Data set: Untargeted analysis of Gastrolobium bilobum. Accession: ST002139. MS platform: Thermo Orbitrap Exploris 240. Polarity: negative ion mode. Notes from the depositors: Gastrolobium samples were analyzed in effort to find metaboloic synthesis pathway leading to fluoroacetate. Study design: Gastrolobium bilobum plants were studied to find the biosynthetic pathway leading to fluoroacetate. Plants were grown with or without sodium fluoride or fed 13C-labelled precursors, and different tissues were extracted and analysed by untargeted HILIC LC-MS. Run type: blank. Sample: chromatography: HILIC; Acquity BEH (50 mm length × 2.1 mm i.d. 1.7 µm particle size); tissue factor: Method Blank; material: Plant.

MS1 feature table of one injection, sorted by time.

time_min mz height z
3.28 376.8126 3.6e4 -
3.28 82.0285 3.4e4 -
3.29 68.9959 1.3e5 -
3.29 157.8718 7.6e4 -
3.29 164.9570 6.5e4 -
3.29 182.9739 5.4e4 -
3.29 128.9596 4.5e4 -
3.29 224.8034 9.9e4 -
3.29 182.9802 9.8e4 -
3.29 384.8619 7.5e4 -
3.29 174.0020 5.0e4 -
3.29 199.0069 3.6e4 -
3.29 234.8721 3.5e4 -
3.29 254.9263 3.1e4 -
3.29 162.8935 3.0e4 -
3.30 212.9792 1.1e5 -
3.30 342.8768 3.4e4 -
3.30 168.9894 6.7e4 -
3.30 210.9691 2.8e4 -
3.30 155.8742 1.2e5 -
3.30 191.0198 8.3e4 -
3.30 196.8944 3.9e4 -
3.30 210.8841 3.8e4 -
3.30 161.0455 3.1e4 -
3.31 104.9538 3.8e4 -
3.31 324.9081 2.8e4 -
3.31 114.9899 4.9e4 -
3.31 238.8701 4.2e4 -
3.31 410.8646 3.4e4 -
3.31 332.8695 4.1e4 -
3.31 191.9464 3.0e4 -
3.32 275.9061 7.3e4 -
3.32 436.8791 3.3e4 -
3.32 128.8781 2.8e4 -
3.32 411.8809 5.5e4 -
3.32 194.9887 5.1e4 -
3.32 182.9748 4.1e4 -
3.32 207.0511 3.3e4 -
3.32 203.0754 3.1e4 -
3.32 135.0424 3.6e4 -
3.32 117.9286 3.7e4 -
3.32 160.0377 3.6e4 -
3.32 203.0739 3.4e4 -
3.32 82.0285 2.9e4 -
3.33 178.8152 3.5e4 -
3.33 233.9299 2.7e4 -
3.33 68.9959 1.2e5 -
3.33 335.8909 3.1e4 -
3.33 188.8876 2.9e4 -
3.33 285.9085 2.7e4 -
3.34 325.1844 3.4e4 -
3.34 273.8910 3.2e4 -
3.34 363.9727 3.0e4 -
3.34 273.0203 2.9e4 -
3.34 262.9761 2.9e4 -
3.34 236.8306 3.3e4 -
3.34 172.8304 3.2e4 -
3.34 119.9470 8.2e4 -
3.34 236.8703 3.5e4 -
3.34 242.8727 3.1e4 -
3.34 244.9854 8.7e4 -
3.35 452.9230 4.0e4 -
3.35 142.9818 2.8e4 -
3.35 388.8748 3.1e4 -
3.35 406.8461 3.1e4 -
3.35 200.9863 3.2e4 -
3.35 144.9775 2.8e4 -
3.35 248.9605 2.7e5 -
3.35 343.8935 5.7e4 -
3.35 57.9757 4.8e4 -
3.36 293.1759 2.9e4 -
3.36 121.0393 3.2e4 -
3.36 316.9479 1.6e5 -
3.36 207.0509 5.2e4 -
3.36 190.8883 4.1e4 -
3.36 121.9441 3.9e4 -
3.36 162.9779 3.6e4 -
3.36 264.9342 3.4e4 -
3.36 242.8733 2.8e4 -
3.37 199.8866 2.8e4 -
3.37 183.0028 2.8e4 -
3.37 102.9568 1.1e5 -
3.37 146.0347 5.2e4 -
3.37 271.1663 3.2e4 -
3.37 332.9220 2.9e4 -
3.37 90.0277 2.9e4 -
3.37 82.9719 4.4e4 -
3.37 160.0377 3.8e4 -
3.38 68.9958 1.1e5 -
3.38 101.9809 6.8e4 -
3.38 227.0606 4.7e4 -
3.38 285.9086 3.1e4 -
3.38 135.0425 4.0e4 -
3.38 126.8811 3.6e4 -
3.38 172.9579 2.7e4 -
3.38 234.8720 4.6e4 -
3.38 168.8362 4.1e4 -
3.39 119.9470 1.1e5 -
3.39 121.9440 3.9e4 -
3.39 384.9355 7.4e4 -
3.39 163.9857 4.1e4 -
3.39 210.9691 3.9e4 -
3.39 188.8877 3.4e4 -
3.40 257.8192 3.4e4 -
3.40 93.0206 1.8e5 -
3.40 265.9506 5.3e4 -
3.40 172.8305 4.6e4 -
3.40 79.0176 4.3e4 -
3.40 238.9317 6.8e4 -
3.40 306.9192 5.3e4 -
3.40 104.9538 3.9e4 -
3.40 157.9313 3.8e4 -
3.40 464.8792 3.1e4 -
3.40 224.8034 2.7e4 -
3.41 187.8888 3.6e4 -
3.41 136.9098 2.7e4 -
3.41 192.8406 3.7e4 -
3.41 182.9993 6.2e4 -
3.42 196.9019 4.9e4 -
3.42 285.9086 3.3e4 -
3.42 203.0737 3.2e4 -
3.42 170.9442 3.0e4 -
3.42 170.8333 6.9e4 -
3.42 91.0242 5.3e4 -
3.42 88.0040 3.1e4 -
3.42 68.9958 1.2e5 -
3.42 247.9600 1.1e5 -
3.42 318.8745 3.9e4 -
3.42 90.9931 3.5e4 -
3.42 189.9210 3.5e4 -
3.42 339.2002 3.2e4 -
3.43 325.8624 3.8e4 -
3.43 208.9347 2.8e4 -
3.43 237.8712 4.4e4 -
3.43 157.0118 3.8e4 -
3.43 102.9488 3.6e4 -
3.43 174.0019 2.8e4 -
3.43 201.9576 2.9e4 -
3.44 355.1583 4.5e4 -
3.44 145.9310 2.7e4 -
3.44 171.9469 1.6e5 -
3.44 396.8913 7.7e4 -
3.44 227.0563 5.8e4 -
3.44 386.8609 2.9e4 -
3.44 174.9262 4.5e4 -
3.45 99.9257 1.1e5 -
3.45 195.9058 7.6e4 -
3.45 101.9414 5.7e4 -
3.45 223.9086 8.2e4 -
3.45 344.9791 6.6e4 -
3.45 333.9383 5.4e4 -
3.45 242.9434 3.9e4 -
3.46 320.8904 3.0e4 -
3.46 82.0285 2.7e4 -
3.46 170.9442 3.3e4 -
3.46 273.8911 6.1e4 -
3.46 184.9843 3.6e4 -
3.46 147.9469 3.3e4 -
3.46 103.9371 3.9e4 -
3.47 213.8798 2.5e5 -
3.47 68.9957 9.3e4 -
3.47 79.0176 4.1e4 -
3.47 96.0203 3.8e4 -
3.47 262.9760 2.7e4 -
3.48 383.1896 3.8e4 -
3.48 192.9113 3.1e4 -
3.48 215.8767 1.2e5 -
3.48 88.0040 3.1e4 -
3.48 197.9095 3.0e4 -
3.49 177.9031 1.0e5 -
3.49 280.8983 3.5e4 -
3.49 147.9470 3.3e4 -
3.49 157.9010 3.2e4 -
3.49 171.9318 2.9e4 -
3.49 170.8708 3.1e4 -
3.49 367.9065 7.5e4 -
3.49 262.9119 6.1e4 -
3.49 162.8934 3.7e4 -
3.49 137.8982 3.2e4 -
3.50 227.0546 5.2e4 -
3.50 325.8622 4.2e4 -
3.50 386.8622 3.3e4 -
3.50 84.9907 3.2e4 -
3.50 413.8813 3.0e4 -
3.50 238.9128 3.3e4 -
3.50 285.9086 3.1e4 -
3.50 357.8778 3.1e4 -
3.50 202.9063 4.0e4 -
3.50 184.9159 8.6e4 -
3.50 265.8510 3.4e4 -
3.50 158.9755 2.8e4 -
3.51 118.0159 3.1e4 -
3.51 170.9442 2.9e4 -
3.51 328.9039 1.3e5 -
3.51 83.9310 3.4e4 -
3.51 108.9356 3.3e4 -
3.51 229.0016 2.8e4 -
3.51 68.9957 7.4e4 -
3.51 155.8741 3.2e4 -
3.51 165.9291 2.8e4 -
3.52 252.9034 5.8e4 -
3.52 201.9061 2.8e5 -
3.52 171.8315 2.1e5 -
3.52 173.8288 5.9e4 -
3.52 330.8990 5.1e4 -
3.52 317.8304 4.4e4 -
3.52 182.9193 3.1e4 -
3.52 260.9163 1.8e5 -
3.52 68.9958 7.1e4 -
3.52 227.0599 5.9e4 -
3.52 121.0394 3.1e4 -
3.52 203.0743 2.8e4 -
3.52 159.8869 4.7e4 -
3.53 339.1998 3.0e4 -
3.53 99.9258 1.2e5 -
3.53 114.9340 6.7e4 -
3.53 144.9919 3.7e4 -
3.53 280.8984 3.4e4 -
3.53 194.8557 1.4e5 -
3.53 240.8708 3.0e4 -
3.53 318.7375 3.8e4 -
3.53 161.0456 3.4e4 -
3.54 68.9957 9.4e4 -
3.54 66.0098 9.2e4 -
3.54 198.8507 6.3e4 -
3.54 262.9112 5.6e4 -
3.54 315.8334 4.6e4 -
3.54 345.8940 4.4e4 -
3.54 199.8903 3.8e4 -
3.54 104.9538 3.2e4 -
3.54 134.0347 2.7e4 -
3.54 294.8966 3.2e4 -
3.54 196.8531 1.3e5 -
3.54 256.8463 9.6e4 -
3.54 174.8871 5.2e4 -
3.54 231.8849 3.1e4 -
3.54 154.8688 2.9e4 -
3.54 262.9762 2.8e4 -
3.55 259.8161 6.1e4 -
3.55 249.9224 2.9e4 -
3.55 90.9930 3.6e4 -
3.55 216.8805 1.5e5 -
3.55 300.9202 4.4e4 -
3.55 335.8912 4.2e4 -
3.55 230.9013 4.0e4 -
3.55 219.8453 2.9e4 -
3.55 191.8581 5.3e4 -
3.55 247.8922 4.7e4 -
3.55 250.8873 3.9e4 -
3.55 184.9844 3.1e4 -
3.56 119.9243 5.1e4 -
3.56 218.8487 5.0e4 -
3.56 220.8730 4.0e4 -
3.56 339.1999 3.7e4 -
3.56 137.8982 3.3e4 -
3.56 257.8478 3.1e4 -
3.56 221.9029 6.1e4 -
3.56 189.8615 5.6e4 -
3.56 289.8903 3.4e4 -
3.56 108.9356 3.1e4 -
3.56 277.7704 2.9e4 -
3.56 158.9755 2.8e4 -
3.56 91.0246 3.9e4 -
3.56 354.8285 3.3e4 -
3.57 262.9115 4.6e4 -
3.57 160.0378 3.1e4 -
3.57 182.9196 3.1e4 -
3.57 218.8765 9.3e4 -
3.57 258.9158 3.6e4 -
3.57 82.0285 3.2e4 -
3.57 185.9112 7.9e4 -
3.57 197.8080 1.4e5 -
3.57 227.0549 5.9e4 -
3.58 199.8050 7.3e4 -
3.58 91.0242 4.4e4 -
3.58 182.9001 3.7e4 -
3.58 134.0346 3.3e4 -
3.58 245.8948 2.8e5 -
3.58 158.9755 3.8e4 -
3.58 195.8109 9.6e4 -
3.58 366.7845 3.0e4 -
3.58 184.9844 2.9e4 -
3.58 222.8302 2.7e4 -
3.59 154.8688 3.5e4 -
3.59 277.9065 5.4e4 -
3.59 227.0602 5.4e4 -
3.59 279.9018 2.8e4 -
3.59 68.0016 1.2e5 -
3.59 363.9437 4.0e4 -
3.59 121.0394 3.8e4 -
3.59 332.8466 3.1e4 -
3.59 410.8422 4.3e4 -
3.59 200.8524 3.7e4 -
3.59 118.0159 3.6e4 -
3.59 147.0187 3.0e4 -
3.59 96.0203 2.9e4 -
3.60 249.9221 2.9e4 -
3.60 165.9292 3.6e4 -
3.60 408.8469 5.2e4 -
3.60 315.8335 3.8e4 -
3.60 182.9195 2.9e4 -
3.61 355.1583 4.1e4 -
3.61 289.8906 3.0e4 -
3.61 200.8524 4.5e4 -
3.61 174.8871 3.1e4 -
3.61 383.1896 2.9e4 -
3.61 203.0743 3.7e4 -
3.62 68.0142 2.8e4 -
3.62 160.0377 3.4e4 -
3.62 247.8924 3.2e4 -
3.62 136.8947 3.0e4 -
3.62 159.9191 2.8e4 -
3.62 82.0285 3.7e4 -
3.62 186.9342 2.7e4 -
3.62 316.7392 6.1e4 -
3.62 208.8250 4.1e4 -
3.62 223.9085 3.3e4 -
3.62 176.8592 2.9e4 -
3.63 165.9292 3.7e4 -
3.63 249.9423 3.7e4 -
3.63 302.8071 3.4e4 -
3.63 68.9958 6.1e4 -
3.63 345.8827 4.1e4 -
3.63 96.0203 4.0e4 -
3.63 234.7906 3.8e4 -
3.64 137.8918 5.3e4 -
3.64 338.7617 3.0e4 -
3.64 540.7890 2.7e4 -
3.64 154.8686 3.4e4 -
3.65 285.9086 3.7e4 -
3.65 197.8567 3.2e4 -
3.65 132.9351 4.1e4 -
3.65 509.7976 3.8e4 -
3.65 343.8351 3.8e4 -
3.65 224.8270 2.7e4 -
3.65 100.9379 6.3e4 -
3.65 320.7747 3.3e4 -
3.65 113.9263 2.8e4 -
3.66 100.9286 6.0e4 -
3.66 200.8514 4.4e4 -
3.66 335.8916 3.6e4 -
3.66 301.7753 3.6e4 -
3.66 82.0285 3.6e4 -
3.66 508.7989 3.3e4 -
3.66 203.0754 3.1e4 -
3.66 277.8284 3.0e4 -
3.66 233.9360 7.6e4 -
3.66 130.9396 7.0e4 -
3.66 192.9344 3.7e4 -
3.66 332.8576 2.7e4 -
3.66 158.9755 3.6e4 -
3.66 302.8070 3.6e4 -
3.66 237.8245 3.4e4 -
3.66 230.9017 3.0e4 -
3.67 360.8417 3.7e4 -
3.67 199.8902 3.1e4 -
3.67 285.8416 3.0e4 -
3.67 121.0393 4.1e4 -
3.67 159.9192 3.6e4 -
3.67 147.0185 2.9e4 -
3.68 84.9388 4.1e4 -
3.68 388.8761 4.0e4 -
3.68 565.7120 3.1e4 -
3.68 130.9396 7.3e4 -
3.68 390.8421 4.2e4 -
3.68 315.7713 4.9e4 -
3.68 182.9003 3.1e4 -
3.68 332.8270 2.8e4 -
3.68 339.1998 4.3e4 -
3.68 241.9136 3.0e4 -
3.69 237.8394 3.4e4 -
3.69 295.8312 3.1e4 -
3.69 344.8513 3.5e4 -
3.69 285.9090 3.5e4 -
3.69 379.8637 3.6e4 -
3.69 396.8524 3.6e4 -
3.69 191.0198 3.5e4 -
3.69 82.9719 3.1e4 -
3.69 135.8948 1.2e5 -
3.69 227.0614 5.3e4 -
3.69 222.8408 4.5e4 -
3.69 192.8407 4.4e4 -
3.69 132.9351 3.7e4 -
3.69 492.7964 3.0e4 -
3.70 200.8521 5.5e4 -
3.70 386.7670 2.9e4 -
3.70 333.9179 2.8e4 -
3.70 231.8848 5.0e4 -
3.70 84.9388 3.5e4 -
3.70 400.7016 2.7e4 -
3.70 298.8395 3.3e4 -
3.70 99.9258 1.3e5 -
3.70 366.7844 4.0e4 -
3.71 341.7188 4.3e4 -
3.71 352.8677 2.9e4 -
3.71 182.9001 2.9e4 -
3.71 359.8452 4.6e4 -
3.71 368.7798 4.5e4 -
3.71 82.9719 3.7e4 -
3.71 68.0142 3.7e4 -
